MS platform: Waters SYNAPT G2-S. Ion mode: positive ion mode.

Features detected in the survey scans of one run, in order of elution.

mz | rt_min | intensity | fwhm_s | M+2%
335.8673 | 18.45 | 5.2e2 | 21 | -
507.7830 | 18.45 | 2.4e2 | 72 | -
412.7564 | 18.45 | 2.2e2 | 39 | -
539.7474 | 18.45 | 2.2e2 | 36 | -
332.9495 | 18.45 | 1.4e2 | 20 | -
350.8904 | 18.53 | 5.9e2 | 20 | -
280.1006 | 18.53 | 4.0e2 | 39 | -
289.8554 | 18.53 | 2.7e2 | 33 | -
536.7375 | 18.53 | 2.2e2 | 23 | -
491.7407 | 18.53 | 2.0e2 | 20 | -
330.8449 | 18.59 | 4.4e2 | 24 | -
411.7995 | 18.59 | 4.1e2 | 34 | -
380.8238 | 18.59 | 3.0e2 | 33 | -
395.7990 | 18.59 | 2.6e2 | 48 | -
251.9032 | 18.59 | 2.3e2 | 50 | -
404.8051 | 18.59 | 2.1e2 | 43 | -
419.7888 | 18.59 | 1.7e2 | 44 | -
408.7902 | 18.67 | 3.3e2 | 71 | -
408.8243 | 18.67 | 2.9e2 | 43 | -
371.8053 | 18.67 | 2.4e2 | 88 | -
281.1000 | 18.67 | 2.0e2 | 48 | -
337.8673 | 18.67 | 1.6e2 | 24 | -
409.8130 | 18.72 | 3.2e2 | 79 | -
403.8122 | 18.72 | 2.3e2 | 36 | -
381.0784 | 18.72 | 2.0e2 | 44 | -
354.8671 | 18.72 | 1.9e2 | 69 | -
501.7610 | 18.72 | 1.8e2 | 56 | -
448.7776 | 18.72 | 1.8e2 | 36 | -
362.9253 | 18.78 | 5.9e2 | 75 | -
370.8379 | 18.78 | 4.1e2 | 71 | -
477.7790 | 18.78 | 3.5e2 | 67 | -
435.7834 | 18.78 | 3.2e2 | 36 | -
355.0697 | 18.78 | 2.7e2 | 99 | -
319.8570 | 18.78 | 2.6e2 | 31 | -
429.2314 | 18.78 | 2.6e2 | 20 | -
445.8032 | 18.78 | 2.6e2 | 56 | -
341.8391 | 18.78 | 2.6e2 | 36 | -
266.9154 | 18.78 | 2.1e2 | 23 | -
468.7484 | 18.78 | 2.0e2 | 31 | -
347.8223 | 18.78 | 1.9e2 | 44 | -
396.7893 | 18.86 | 5.2e2 | 75 | -
439.7907 | 18.86 | 5.0e2 | 20 | -
387.8348 | 18.86 | 4.1e2 | 26 | -
318.8526 | 18.86 | 4.0e2 | 28 | -
485.7667 | 18.86 | 2.5e2 | 44 | -
314.8742 | 18.86 | 2.4e2 | 70 | -
377.8113 | 18.86 | 1.6e2 | 35 | -
407.8210 | 18.92 | 8.6e2 | 90 | -
401.8079 | 18.92 | 5.5e2 | 56 | -
345.8540 | 18.92 | 5.0e2 | 80 | -
296.9060 | 18.92 | 4.9e2 | 50 | -
309.8581 | 18.92 | 4.1e2 | 28 | -
409.7875 | 18.92 | 3.9e2 | 80 | -
302.8893 | 18.92 | 3.0e2 | 47 | -
453.7889 | 18.92 | 2.9e2 | 80 | -
417.7755 | 18.92 | 2.9e2 | 145 | -
456.7619 | 18.92 | 2.8e2 | 20 | -
214.9196 | 18.92 | 2.8e2 | 64 | -
373.8110 | 18.92 | 2.7e2 | 99 | -
489.7703 | 18.92 | 2.0e2 | 47 | -
489.7342 | 18.92 | 2.0e2 | 39 | -
490.8423 | 18.92 | 1.8e2 | 35 | -
447.7796 | 18.92 | 1.5e2 | 28 | -
367.8278 | 18.99 | 7.2e2 | 35 | -
402.8012 | 18.99 | 4.6e2 | 27 | -
367.8024 | 18.99 | 3.5e2 | 56 | -
499.7602 | 18.99 | 2.8e2 | 31 | -
470.7950 | 18.99 | 2.5e2 | 71 | -
363.8656 | 19.05 | 3.8e2 | 39 | -
554.7460 | 19.05 | 3.5e2 | 31 | -
425.7964 | 19.05 | 2.7e2 | 46 | -
370.8285 | 19.05 | 2.5e2 | 47 | -
468.7586 | 19.05 | 2.3e2 | 39 | -
372.8089 | 19.05 | 2.2e2 | 61 | -
376.8594 | 19.05 | 2.1e2 | 27 | -
379.7871 | 19.05 | 2.0e2 | 63 | -
310.8675 | 19.05 | 1.8e2 | 39 | -
391.8160 | 19.10 | 4.3e2 | 74 | -
290.8537 | 19.10 | 3.4e2 | 24 | -
397.8311 | 19.10 | 3.2e2 | 154 | -
469.7605 | 19.10 | 2.4e2 | 75 | -
439.7832 | 19.10 | 1.9e2 | 32 | -
398.8269 | 19.10 | 1.7e2 | 52 | -
331.8440 | 19.18 | 5.9e2 | 23 | -
347.8171 | 19.18 | 4.9e2 | 89 | -
329.8384 | 19.18 | 3.3e2 | 79 | -
537.7759 | 19.18 | 2.9e2 | 61 | -
475.8089 | 19.18 | 2.7e2 | 158 | -
309.8515 | 19.18 | 2.7e2 | 38 | -
393.8289 | 19.18 | 2.1e2 | 44 | -
325.8430 | 19.18 | 2.0e2 | 24 | -
538.7765 | 19.18 | 1.8e2 | 35 | -
334.8256 | 19.23 | 4.2e2 | 63 | -
320.8615 | 19.23 | 3.3e2 | 24 | -
209.9279 | 19.23 | 2.0e2 | 74 | -
315.8589 | 19.23 | 1.9e2 | 27 | -
387.8295 | 19.23 | 1.8e2 | 31 | -
527.7499 | 19.23 | 1.7e2 | 31 | -
409.8234 | 19.31 | 4.4e2 | 46 | -
484.1134 | 19.31 | 3.0e2 | 50 | -
